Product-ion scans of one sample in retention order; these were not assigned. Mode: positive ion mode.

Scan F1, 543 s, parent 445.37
55.0548=2771
57.0705=6348
69.0704=6221
71.0860=4651
81.0703=3479
83.0859=5225
95.0858=3555
97.1015=2283
109.1014=2091
137.0595=1980
139.0751=3047
151.0753=2998
165.0907=10000
203.1064=3657

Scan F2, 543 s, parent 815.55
449.1929=533
462.2391=615
463.2119=3403
464.2184=819
475.2107=3550
476.2157=1047
508.2819=533
519.2395=6753
520.2427=1298
534.2635=923
535.2709=5088
536.2748=6753
537.2496=10000
538.2528=1844

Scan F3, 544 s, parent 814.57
69.0706=243
435.2530=288
447.2159=446
461.2336=801
462.2375=581
463.2111=1270
475.2115=1630
507.2775=956
508.2815=449
519.2397=2284
534.2630=2537
535.2727=10000
536.2776=4890
537.2500=3145

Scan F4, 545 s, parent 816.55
64.0417=652
69.0704=642
463.2114=3054
464.2155=2240
465.2216=557
475.2109=3804
476.2139=2451
519.2393=6519
520.2422=3789
535.2701=687
536.2401=3621
537.2484=10000
538.2520=5249
539.2559=522

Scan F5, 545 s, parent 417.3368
57.0706=2419
69.0705=1205
71.0861=1949
81.0704=585
83.0860=906
85.1017=1098
97.1015=701
137.0597=1713
151.0754=1772
153.0545=10000
163.0751=601
175.0753=728
179.0703=1293
193.0860=1680

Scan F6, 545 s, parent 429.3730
57.0706=1921
69.0705=562
71.0861=1473
81.0704=547
85.1017=915
95.0861=564
149.0962=1121
163.1117=1448
165.0910=10000
166.0944=667
175.1118=493
177.0910=1499
191.1066=1548
205.1223=1396

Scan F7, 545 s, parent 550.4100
81.0704=3303
93.0703=4077
95.0859=2202
105.0702=4934
107.0858=3491
109.1015=2646
119.0858=6318
121.1014=10000
131.0855=2676
133.1013=4214
145.1013=4490
157.1012=2949
159.1168=2338
173.1328=2271

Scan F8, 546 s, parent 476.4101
57.0706=2693
59.0609=1057
60.0815=1886
69.0703=1223
71.0862=2275
85.1016=1953
95.0860=1948
109.1018=1148
150.0551=1451
151.0754=1772
165.0546=1143
167.0702=10000
193.0858=1428
207.1019=1451

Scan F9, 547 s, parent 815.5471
63.9798=783
69.0705=474
462.2395=472
463.2119=3596
464.2149=937
475.2111=4011
476.2160=1006
519.2395=7007
520.2425=1450
534.2641=530
535.2717=2610
536.2459=4719
537.2493=10000
538.2538=1797

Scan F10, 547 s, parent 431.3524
57.0706=3340
69.0704=1057
71.0861=2830
81.0703=926
83.0859=878
85.1016=1460
151.0752=3296
165.0544=1517
165.0909=2913
167.0701=10000
177.0907=862
189.0908=926
193.0856=1371
207.1013=1366

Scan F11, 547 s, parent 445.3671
55.0549=2761
57.0705=6606
69.0704=9551
71.0860=5215
81.0703=6548
83.0860=7876
95.0859=5137
97.1015=4570
107.0856=3010
109.1013=3145
111.1170=3132
137.0595=2908
139.0752=10000
165.0910=4797

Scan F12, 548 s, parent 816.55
63.9776=696
69.0706=538
449.1950=520
463.2137=3459
464.2167=1624
475.2112=3228
476.2151=2228
477.2253=586
519.2404=5874
520.2438=3953
536.2402=3994
537.2495=10000
538.2535=4663
539.2555=509

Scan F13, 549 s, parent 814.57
63.9341=460
435.2546=390
447.2131=476
461.2329=1060
462.2391=663
463.2103=1787
475.2113=2430
507.2769=1041
508.2792=467
519.2396=3274
534.2623=2761
535.2742=10000
536.2759=4988
537.2490=5044

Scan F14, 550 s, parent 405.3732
57.0706=4426
69.0704=3252
71.0862=3794
83.0861=2900
85.1016=2712
97.1015=2219
139.0753=10000
151.1120=3071
167.1068=4644
181.1221=8701
195.1381=7612
209.1535=5854
223.1691=3345
405.3727=5845

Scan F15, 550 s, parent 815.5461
69.0704=547
151.0756=439
449.1908=417
463.2113=3672
464.2162=836
475.2110=4067
476.2157=1002
519.2392=6494
520.2418=1246
534.2617=543
535.2733=3181
536.2480=4888
537.2487=10000
538.2527=1680

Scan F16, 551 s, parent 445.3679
55.0550=3794
57.0706=7710
69.0705=10000
71.0862=5386
81.0704=5840
83.0860=7368
85.1017=3206
95.0859=5547
97.1015=5254
109.1014=3403
139.0753=7183
151.0754=4299
165.0910=7466
203.1066=4338

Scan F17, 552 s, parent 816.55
63.9832=1063
69.0705=731
463.2115=3567
464.2149=2102
475.2103=3213
476.2141=2163
477.2243=572
519.2389=6328
520.2422=3818
535.2693=789
536.2395=3967
537.2476=10000
538.2519=5293
539.2555=624

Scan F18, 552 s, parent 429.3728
57.0706=1967
71.0861=1476
81.0704=637
85.1017=920
95.0859=695
149.0961=1124
163.1118=1780
165.0910=10000
166.0944=623
175.1118=603
177.0911=1392
191.1066=1299
205.1223=1455
219.1380=556

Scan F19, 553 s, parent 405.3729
57.0706=2742
71.0861=2522
85.1016=1780
93.0702=5547
95.0858=4744
111.0806=3757
139.0752=10000
153.0909=4724
167.1064=3599
181.1221=3376
195.1379=2698
209.1536=1846
223.1688=1238
405.3723=4507

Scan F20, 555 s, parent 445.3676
57.0705=8364
69.0704=10000
71.0860=5986
81.0703=5596
83.0859=6670
85.1014=3447
95.0858=5103
97.1013=6455
109.1013=3582
137.0597=3689
139.0752=9175
151.0753=3752
165.0907=8359
203.1060=3865

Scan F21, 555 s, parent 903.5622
465.2295=1114
466.2366=987
493.2607=1609
503.2439=5913
504.2480=1339
521.2554=3564
537.2495=8711
538.2566=10000
539.2620=1388
547.2339=2252
565.2438=6587
566.2473=1633
581.2748=882
607.2539=1455

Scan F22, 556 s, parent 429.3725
57.0706=1914
64.0074=501
71.0862=1467
81.0705=604
85.1016=880
95.0860=726
149.0961=1215
163.1117=1562
165.0910=10000
166.0944=651
175.1117=601
177.0910=1409
191.1067=1476
205.1223=1210

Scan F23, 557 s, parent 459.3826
57.0706=1084
63.9040=994
69.0705=1279
71.0862=718
83.0860=1125
136.0880=1272
164.0831=2391
165.0909=10000
166.0943=936
192.0780=4473
193.0857=6685
194.0892=1158
203.1062=1136
233.1168=791

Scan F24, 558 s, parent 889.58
486.2408=2155
503.2445=2224
504.2490=3284
515.2442=2069
516.2483=3086
531.2398=5073
532.2433=10000
533.2465=2937
549.2484=2362
550.2543=2622
559.2350=2588
560.2382=5029
591.2609=1675
592.2643=3025

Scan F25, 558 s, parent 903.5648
465.2284=1223
466.2354=987
493.2622=1750
503.2443=6641
504.2480=1519
521.2552=3999
537.2498=8677
538.2570=10000
539.2617=1782
547.2343=2365
565.2446=7217
566.2486=1774
581.2755=996
607.2558=1504

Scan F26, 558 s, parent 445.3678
57.0706=8784
63.9637=4014
69.0704=10000
71.0861=6665
81.0703=5444
83.0496=4675
83.0859=7271
95.0858=4946
97.1014=5039
137.0596=3811
139.0753=6499
165.0908=8262
171.1166=4624
202.0986=4575

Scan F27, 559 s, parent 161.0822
63.9631=1366
68.0501=1521
79.0296=2522
80.0374=1023
93.0451=2852
95.0604=667
105.0700=1041
119.0604=702
119.0856=1038
120.0558=6753
121.0638=5283
133.1011=670
134.0714=1998
161.0819=10000

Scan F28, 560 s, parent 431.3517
57.0706=3708
69.0705=2365
71.0861=2800
81.0704=1008
83.0860=1768
85.1016=1644
95.0859=1001
97.1015=1552
151.0753=3105
165.0548=1323
165.0907=1898
167.0702=10000
193.0861=1069
207.1013=1329

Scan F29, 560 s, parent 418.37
57.0706=423
69.0706=287
150.0677=3584
151.0755=10000
152.0789=5498
153.0796=944
163.0755=294
164.0822=290
177.0912=487
178.0945=488
191.1068=2207
192.1102=2058
193.1121=367
418.3724=431

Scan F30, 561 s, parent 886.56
459.2157=704
475.2091=975
485.2328=2167
503.2434=3606
515.2433=3118
521.2590=1142
531.2382=10000
541.2222=847
547.2327=1093
548.2398=976
549.2487=2539
559.2328=5254
591.2590=3347
609.2694=1390

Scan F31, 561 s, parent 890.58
486.2372=2905
504.2472=3455
505.2506=3242
516.2463=3867
517.2496=3862
531.2381=3418
532.2416=10000
533.2448=9844
550.2513=3352
551.2552=3091
560.2360=5454
561.2394=5508
592.2612=3069
593.2653=3416

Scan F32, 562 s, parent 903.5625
465.2275=1320
466.2354=1317
493.2643=1580
503.2441=7061
504.2475=1578
521.2549=4080
537.2497=8228
538.2569=10000
539.2610=1560
547.2339=2588
565.2444=7451
566.2488=1952
581.2751=1193
607.2540=1671

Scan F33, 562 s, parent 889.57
485.2330=1855
486.2394=2404
503.2431=2004
504.2476=3257
515.2434=2391
516.2473=3491
531.2390=5786
532.2423=10000
533.2454=3113
549.2484=1848
550.2531=2742
559.2338=2898
560.2370=5923
592.2632=3347

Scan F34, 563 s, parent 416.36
57.0706=446
63.9748=254
71.0862=383
149.0959=232
150.0676=2568
151.0754=10000
152.0801=941
163.0753=326
164.0831=235
177.0910=1277
191.1067=2524
192.1105=293
205.1221=498
416.3657=613

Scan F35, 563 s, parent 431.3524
57.0706=3240
69.0705=1465
71.0861=2847
81.0703=1002
83.0859=1331
85.1016=1510
95.0859=1198
151.0753=3303
165.0546=1376
165.0909=2734
167.0701=10000
189.0907=1052
193.0859=1250
207.1015=1526

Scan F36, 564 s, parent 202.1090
68.0500=235
79.0295=428
93.0452=521
95.0608=221
119.0607=279
120.0559=1528
121.0641=380
134.0715=382
145.1014=263
161.0823=10000
162.0868=560
175.0977=227
179.0931=601
202.1105=1076

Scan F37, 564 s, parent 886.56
459.2165=652
475.2097=966
485.2333=2229
503.2440=3416
515.2441=3208
521.2598=1095
531.2390=10000
541.2229=826
547.2332=739
548.2405=881
549.2493=2449
559.2335=5308
591.2596=3438
609.2700=1334

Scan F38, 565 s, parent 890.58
486.2382=2756
504.2483=3540
505.2518=3071
516.2471=3613
517.2513=2986
531.2396=3623
532.2426=9805
533.2457=10000
550.2528=2751
551.2565=2883
560.2377=4893
561.2409=4907
592.2627=2795
593.2667=3262

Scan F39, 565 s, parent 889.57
486.2385=2413
503.2433=2233
504.2477=3047
515.2430=2334
516.2473=3523
531.2390=5396
532.2422=10000
533.2449=2896
549.2473=1779
550.2526=2642
559.2335=2883
560.2368=5259
561.2399=1854
592.2629=3325

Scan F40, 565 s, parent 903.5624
465.2286=1283
491.2021=1316
493.2640=1555
503.2450=7754
504.2499=1775
519.2396=1605
521.2554=3984
537.2500=8418
538.2570=10000
539.2623=1628
547.2342=3816
565.2443=8232
566.2484=2256
607.2557=2371

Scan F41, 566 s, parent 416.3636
57.0706=471
63.9709=345
71.0861=383
149.0958=307
150.0674=2803
151.0753=10000
152.0801=976
163.0755=318
164.0832=291
177.0909=1197
191.1065=2849
192.1100=283
205.1220=370
416.3648=775

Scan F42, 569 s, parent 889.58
485.2330=2023
486.2395=2178
503.2434=2352
504.2483=3237
515.2441=2333
516.2476=3589
531.2392=5400
532.2426=10000
533.2452=2969
549.2482=2102
550.2532=3008
559.2339=2866
560.2373=5557
592.2634=3455

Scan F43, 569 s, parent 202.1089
68.0501=260
79.0296=565
93.0451=544
95.0859=234
119.0604=249
120.0559=1554
121.0638=326
134.0716=320
145.1013=324
159.1170=355
161.0822=10000
162.0872=521
179.0933=502
202.1094=1155

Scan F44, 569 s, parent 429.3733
57.0706=2034
71.0861=1620
81.0704=581
85.1017=860
95.0860=583
149.0961=1202
163.1117=1731
165.0910=10000
166.0943=585
175.1118=618
177.0910=1384
191.1066=1477
205.1224=1396
219.1379=569

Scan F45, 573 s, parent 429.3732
57.0705=1818
71.0861=1294
81.0703=479
85.1015=747
95.0858=626
149.0959=1109
163.1115=1686
165.0908=10000
166.0942=665
175.1113=639
177.0907=1120
191.1064=1304
205.1221=1360
219.1376=576

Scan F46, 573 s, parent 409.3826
57.0705=1473
69.0703=3196
81.0703=10000
83.0859=6157
95.0858=9102
107.0856=2136
109.1013=4683
121.1012=2495
123.1169=2556
133.1011=1440
135.1167=2280
137.1323=7715
147.1168=1298
149.1323=2114

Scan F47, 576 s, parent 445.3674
55.0549=2891
57.0706=10000
69.0704=9116
71.0861=6523
81.0703=3623
83.0860=7075
85.1016=3545
95.0858=4326
97.1015=5371
137.0596=9858
139.0752=6748
151.0753=4695
165.0907=2964
417.3723=3142

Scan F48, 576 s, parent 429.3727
57.0706=2050
69.0705=486
71.0861=1520
85.1017=840
95.0859=640
149.0963=1064
163.1117=1554
165.0910=10000
166.0944=650
175.1113=598
177.0909=1478
191.1066=1343
205.1222=1371
219.1375=671

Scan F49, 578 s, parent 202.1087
68.0501=272
79.0296=581
93.0450=653
95.0605=224
119.0607=323
120.0557=1702
121.0641=485
134.0712=264
145.1011=287
159.1164=279
161.0820=10000
162.0861=459
179.0926=658
202.1089=1240

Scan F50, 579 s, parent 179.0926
56.0138=2937
68.0499=515
95.0607=2725
97.0400=1831
97.0764=421
110.0716=828
120.0557=464
136.0868=897
137.0821=10000
138.1018=842
161.0821=420
161.1321=451
162.1023=545
179.0922=1700

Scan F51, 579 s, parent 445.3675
55.0550=2810
57.0705=8213
69.0705=9253
71.0860=4814
81.0704=5527
83.0859=6904
95.0858=5474
97.1014=5898
107.0860=3074
109.1014=3516
111.1171=2776
137.0594=4812
139.0752=10000
165.0907=3213

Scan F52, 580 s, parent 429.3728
57.0705=1843
71.0861=1467
81.0703=514
85.1016=732
95.0858=537
149.0959=1024
163.1116=1587
164.0831=674
165.0909=10000
175.1117=559
177.0908=1339
191.1065=1393
205.1221=1260
219.1379=548

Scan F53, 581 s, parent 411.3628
57.0706=2659
69.0705=4465
71.0862=3091
81.0704=6201
83.0860=9204
95.0859=4353
97.0651=4517
107.0860=2461
109.0651=2979
109.1014=2742
135.1168=2944
161.0964=2778
175.1121=3210
411.3622=10000

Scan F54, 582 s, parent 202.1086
79.0295=481
93.0450=512
95.0605=229
105.0699=215
119.0603=303
120.0556=1611
121.0633=428
134.0709=305
145.1009=250
159.1165=246
161.0819=10000
162.0859=540
179.0921=560
202.1087=1068

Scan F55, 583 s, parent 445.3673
55.0550=2428
57.0707=4961
69.0705=7510
71.0861=4224
81.0704=4221
83.0860=5845
93.0703=2435
95.0859=4905
97.1016=4197
107.0856=3000
109.1014=3191
139.0753=10000
165.0549=2391
165.0915=2318

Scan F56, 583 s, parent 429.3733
57.0706=1838
71.0862=1367
81.0704=579
85.1017=784
95.0859=599
149.0961=1183
163.1117=1456
164.0831=812
165.0910=10000
175.1118=602
177.0910=1311
191.1066=1240
205.1223=1500
219.1381=605

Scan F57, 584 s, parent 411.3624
55.0550=2369
57.0706=1732
69.0705=3794
71.0862=1426
81.0704=5269
83.0860=10000
95.0859=1111
97.0652=4038
97.1015=1414
107.0494=836
109.0650=3132
109.1013=611
157.1010=628
411.3623=6802

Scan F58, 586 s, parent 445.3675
55.0549=2661
57.0706=6128
69.0705=9141
71.0862=5186
81.0704=5693
83.0859=8110
93.0702=2991
95.0859=6343
97.1014=4844
107.0858=3296
109.1015=2690
139.0753=10000
151.0756=2434
165.0911=2959

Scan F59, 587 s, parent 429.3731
57.0705=1814
71.0860=1366
81.0702=485
85.1015=864
95.0856=569
149.0957=959
163.1113=1278
164.0828=1074
165.0906=10000
166.0939=609
175.1112=436
177.0906=1185
191.1061=1166
205.1218=1261

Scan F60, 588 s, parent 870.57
459.2177=1388
460.2242=580
461.2325=285
492.2521=338
505.2184=216
519.2386=721
520.2448=238
531.2395=431
532.2461=390
533.2550=9937
560.2416=218
577.2455=233
592.2682=3542
593.2760=10000

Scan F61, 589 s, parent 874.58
459.2176=506
460.2210=1152
461.2253=1353
462.2317=714
521.2418=475
533.2546=2820
534.2578=8750
535.2612=7705
536.2640=1565
592.2668=601
593.2732=3713
594.2777=10000
595.2816=9375
596.2847=2153

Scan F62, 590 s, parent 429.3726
57.0705=1658
71.0861=1256
81.0703=551
85.1016=724
95.0858=636
149.0960=1036
163.1116=1570
164.0830=902
165.0909=10000
175.1115=498
177.0909=1311
191.1065=1248
205.1220=1302
219.1379=634

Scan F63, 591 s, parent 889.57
503.2441=4893
504.2488=7563
516.2481=3472
522.2633=3840
531.2397=5640
532.2432=9517
533.2462=3271
549.2490=6475
550.2537=10000
551.2585=4746
560.2377=5640
592.2642=5967
609.2698=4146
610.2743=8169

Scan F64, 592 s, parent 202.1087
68.0501=218
79.0296=547
93.0450=495
119.0606=278
120.0559=1614
121.0643=344
134.0716=358
145.1013=210
159.1172=269
161.0822=10000
162.0865=578
179.0928=654
202.1092=1221

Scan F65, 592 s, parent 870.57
459.2180=1559
460.2252=656
461.2337=295
492.2528=358
505.2195=236
519.2391=776
520.2445=230
531.2404=470
532.2460=401
533.2556=10000
560.2416=224
577.2459=259
592.2688=3271
593.2766=9326

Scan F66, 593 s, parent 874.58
460.2212=1234
461.2268=1385
462.2322=763
520.2430=500
521.2470=483
533.2554=2795
534.2585=8657
535.2618=8125
536.2645=1951
592.2668=425
593.2741=4026
594.2787=10000
595.2823=9268
596.2852=2371

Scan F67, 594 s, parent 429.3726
57.0706=1943
71.0861=1471
81.0703=540
85.1016=729
95.0858=545
149.0959=1022
163.1115=1509
164.0829=750
165.0909=10000
166.0943=593
175.1115=685
177.0909=1364
191.1064=1273
205.1220=1365

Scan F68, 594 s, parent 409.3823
69.0703=2266
81.0703=6958
83.0862=2222
95.0858=10000
107.0858=2615
109.1013=6489
119.0857=1304
121.1012=3262
123.1167=3115
135.1165=2678
137.1323=5718
147.1166=1663
149.1321=2462
163.1487=2107

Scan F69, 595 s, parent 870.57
459.2177=1493
460.2245=624
461.2329=307
492.2521=403
505.2194=248
519.2388=759
520.2455=233
531.2397=450
532.2461=356
533.2550=10000
560.2410=254
577.2446=263
592.2682=3572
593.2760=9819

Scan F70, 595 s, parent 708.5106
57.0707=530
383.1407=1267
384.1451=452
439.2033=5283
440.2067=1772
441.2100=285
495.2660=10000
496.2693=4026
497.2733=742
551.3290=1350
552.3316=501

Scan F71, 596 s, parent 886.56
475.2111=3157
485.2333=1763
503.2440=8491
515.2443=2939
521.2591=3638
531.2385=10000
547.2332=2581
548.2397=3003
549.2490=9175
550.2565=1903
559.2331=5210
591.2590=5767
608.2610=1919
609.2695=7915

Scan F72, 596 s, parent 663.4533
57.0705=1367
327.0770=1016
383.1400=4580
384.1434=388
439.2026=10000
440.2062=1146
495.2651=9409
496.2685=1396
551.3264=308
663.4580=210

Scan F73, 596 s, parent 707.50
57.0706=722
327.0775=201
383.1403=1289
384.1443=247
439.2035=5356
440.2069=1486
495.2661=10000
496.2695=3184
497.2727=227
551.3288=1178
552.3334=393

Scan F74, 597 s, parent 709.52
57.0707=660
327.0758=248
383.1414=1387
384.1444=475
439.2040=5337
440.2073=2194
441.2104=383
495.2667=10000
496.2701=5239
497.2733=1023
551.3298=1154
552.3331=703

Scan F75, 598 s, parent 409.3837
69.0707=1765
81.0705=6040
83.0862=1053
95.0861=10000
107.0859=2302
109.1016=6089
121.1016=2629
123.1171=3562
133.1017=1128
135.1172=2534
137.1328=7046
147.1170=1272
149.1329=2510
163.1485=1885

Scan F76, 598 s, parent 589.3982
231.0989=592
233.0746=504
245.1540=652
250.1013=1087
289.1375=1956
306.1642=1893
309.0842=542
365.1473=579
421.2100=3313
477.2726=4526
478.2755=668
533.3354=3608
534.3371=554
589.3980=10000

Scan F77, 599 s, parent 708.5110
57.0707=591
327.0797=201
383.1401=1147
384.1434=313
439.2041=4548
440.2080=1636
441.2100=256
495.2666=10000
496.2701=3496
497.2729=540
551.3297=1259
552.3323=443

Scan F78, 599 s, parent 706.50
57.0707=541
383.1412=1344
439.2038=5488
440.2065=627
495.2665=10000
496.2705=1216
551.3295=1124
552.3316=213

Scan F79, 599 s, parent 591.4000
250.1013=1524
289.1371=2130
290.1403=1808
306.1636=2261
307.1667=1671
421.2094=1737
422.2122=3588
423.2076=1926
477.2730=1135
478.2754=5554
479.2712=3474
534.3381=4844
535.3342=3748
591.3978=10000

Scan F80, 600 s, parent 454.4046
55.0549=792
57.0706=714
60.0450=1432
64.0043=589
69.0704=1581
70.0658=390
71.0861=390
81.0703=1165
83.0860=4768
97.1014=589
308.8076=480
318.7919=698
336.8024=591
454.4040=10000

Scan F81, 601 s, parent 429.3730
57.0706=2089
71.0861=1658
81.0704=612
85.1015=770
95.0857=642
149.0959=1164
163.1115=1747
164.0833=508
165.0909=10000
175.1117=618
177.0908=1429
191.1065=1394
205.1221=1418
219.1380=533

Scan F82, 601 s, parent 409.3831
69.0705=1420
81.0704=6040
83.0861=1035
95.0860=10000
107.0859=1884
109.1015=5435
121.1014=2546
123.1170=3206
133.1013=1089
135.1169=2559
137.1325=7744
147.1168=1111
149.1325=2335
163.1480=1520

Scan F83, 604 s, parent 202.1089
68.0499=216
79.0296=544
93.0450=574
119.0605=256
120.0558=1367
121.0637=421
134.0715=355
145.1010=269
159.1166=249
161.0820=10000
162.0872=412
179.0925=580
202.1093=1227

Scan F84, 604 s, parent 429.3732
57.0705=1736
71.0860=1499
81.0703=569
85.1015=967
95.0858=649
149.0960=1163
163.1115=1727
164.0828=757
165.0908=10000
166.0941=703
175.1113=574
177.0908=1600
191.1063=1460
205.1221=1460

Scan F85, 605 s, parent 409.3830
69.0704=1548
81.0703=5649
83.0859=997
93.0702=949
95.0858=10000
107.0858=2081
109.1013=5239
121.1012=2490
123.1168=3416
135.1166=2507
137.1323=7456
147.1167=1115
149.1323=2472
163.1479=1656

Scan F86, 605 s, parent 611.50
57.0706=339
69.0704=289
71.0860=369
95.0859=280
111.0442=1129
135.1167=349
163.1113=484
165.0908=10000
166.0942=2942
181.1220=955
182.1254=360
203.1064=523
205.1226=345
217.1222=1089

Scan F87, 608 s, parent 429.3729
57.0705=1752
71.0861=1545
81.0703=557
85.1016=754
95.0858=660
149.0959=1104
163.1116=1455
164.0830=581
165.0909=10000
166.0940=610
175.1118=652
177.0908=1505
191.1064=1262
205.1222=1158

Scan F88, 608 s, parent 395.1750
57.0705=247
81.0703=347
83.0860=294
95.0858=400
98.0967=10000
99.1001=328
133.1013=255
147.1169=314
173.1328=274
182.1539=1414
294.0896=240
311.1170=5044
312.1198=305
395.1745=221

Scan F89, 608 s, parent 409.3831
69.0704=1537
81.0703=6265
83.0859=997
93.0702=1004
95.0858=10000
107.0857=2087
109.1013=5693
121.1012=2236
123.1168=3296
133.1012=1076
135.1167=2512
137.1324=7700
149.1322=2388
163.1479=1589

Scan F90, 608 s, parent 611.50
57.0705=334
63.9604=359
71.0861=371
111.0443=1078
135.1166=331
163.1118=369
165.0909=10000
166.0942=2920
181.1222=825
182.1256=342
203.1064=605
204.1097=286
205.1225=406
217.1220=865

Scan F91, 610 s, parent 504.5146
57.0705=222
69.0704=214
70.0657=1298
74.0971=411
86.0604=1075
98.0604=10000
99.0638=296
504.5086=480

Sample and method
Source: Euphorbiaceae
Mass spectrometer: Q-Exactive Plus
Preparation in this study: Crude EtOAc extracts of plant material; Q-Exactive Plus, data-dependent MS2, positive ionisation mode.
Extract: ethyl acetate
Setting: New Caledonia
Method: Q-Exactive Plus, ddMS2, positive mode
Material: plant crude extract
Title: New Caledonian Euphorbiaceae part1
Repository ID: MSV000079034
